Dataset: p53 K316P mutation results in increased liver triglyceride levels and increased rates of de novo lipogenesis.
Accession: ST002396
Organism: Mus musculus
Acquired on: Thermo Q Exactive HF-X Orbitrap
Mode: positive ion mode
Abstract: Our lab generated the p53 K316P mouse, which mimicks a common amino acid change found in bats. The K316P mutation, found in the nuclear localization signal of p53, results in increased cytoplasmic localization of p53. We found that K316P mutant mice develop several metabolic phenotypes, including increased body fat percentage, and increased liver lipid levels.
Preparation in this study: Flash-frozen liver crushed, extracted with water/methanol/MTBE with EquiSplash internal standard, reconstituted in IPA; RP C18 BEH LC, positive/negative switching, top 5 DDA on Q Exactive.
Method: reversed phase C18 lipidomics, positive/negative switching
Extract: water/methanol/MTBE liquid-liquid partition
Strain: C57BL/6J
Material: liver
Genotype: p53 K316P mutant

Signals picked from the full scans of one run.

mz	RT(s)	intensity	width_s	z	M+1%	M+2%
952.8307	1066	2.4e6	10	-	-	-
631.5668	1066	2.4e6	5	-	-	-
547.4733	1066	2.4e6	5	-	-	-
732.5535	1066	2.3e6	5	-	-	-
437.1941	1066	2.2e6	5	-	-	-
651.5350	1066	2.2e6	5	-	-	-
899.7089	1066	2.1e6	5	1	55	-
814.6297	1066	1.9e6	5	-	-	-
958.8805	1066	1.9e6	5	1	43	-
933.7879	1066	1.8e6	5	-	-	-
630.6193	1066	1.7e6	5	-	-	-
956.8655	1066	1.7e6	5	1	44	-
954.8463	1066	1.7e6	11	-	-	-
932.8630	1066	1.6e6	7	1	83	-
915.6865	1066	1.6e6	5	1	85	-
860.7722	1066	1.5e6	5	-	-	-
617.5146	1066	1.4e6	5	-	-	-
822.7534	1066	1.4e6	5	-	-	-
820.7407	1066	1.4e6	5	-	-	-
453.1677	1066	1.3e6	5	1	29	-
849.6961	1066	1.3e6	10	-	-	-
580.5376	1066	1.3e6	7	-	-	-
631.6218	1066	1.3e6	5	-	-	-
955.7703	1066	1.3e6	5	-	-	-
967.7158	1066	1.2e6	5	-	-	-
615.4984	1066	1.2e6	5	-	-	-
942.8484	1066	1.1e6	5	1	84	-
944.8634	1066	1.1e6	5	1	76	-
970.8767	1066	1.0e6	10	-	-	-
971.7424	1066	9.8e5	8	-	-	-
880.8257	1066	9.7e5	7	-	-	-
641.5139	1066	9.5e5	7	-	-	-
965.7059	1066	9.4e5	7	-	-	-
935.8012	1066	9.4e5	10	-	-	-
960.8939	1066	9.3e5	5	-	-	-
946.8777	1066	9.2e5	5	-	-	-
969.7295	1066	8.6e5	5	1	86	-
1450.9831	1066	8.5e5	6	-	-	-
269.2266	1066	8.0e5	5	-	-	-
605.6070	1066	7.8e5	5	-	-	-
633.6392	1066	7.8e5	5	-	-	-
827.7121	1066	6.5e5	5	-	-	-
825.6948	1066	5.7e5	10	-	-	-
829.7234	1066	5.7e5	4	-	-	-
645.5463	1066	5.7e5	5	-	-	-
836.5455	1066	5.6e5	46	-	-	-
968.8625	1066	5.4e5	6	-	-	-
263.2374	1066	5.2e5	5	-	-	-
520.5098	1066	4.9e5	13	-	-	-
502.3168	1066	4.5e5	6	-	-	-
746.5654	1066	4.0e5	11	-	-	-
758.5709	1091	5.3e6	8	1	46	-
782.5708	1091	2.1e6	9	1	51	-
784.5850	1091	1.1e6	8	1	52	-
808.5849	1091	6.1e5	9	-	-	-
807.5743	1093	4.6e5	16	-	-	-
806.5710	1099	8.4e5	17	-	-	-
897.7276	1126	5.2e5	49	1	54	-
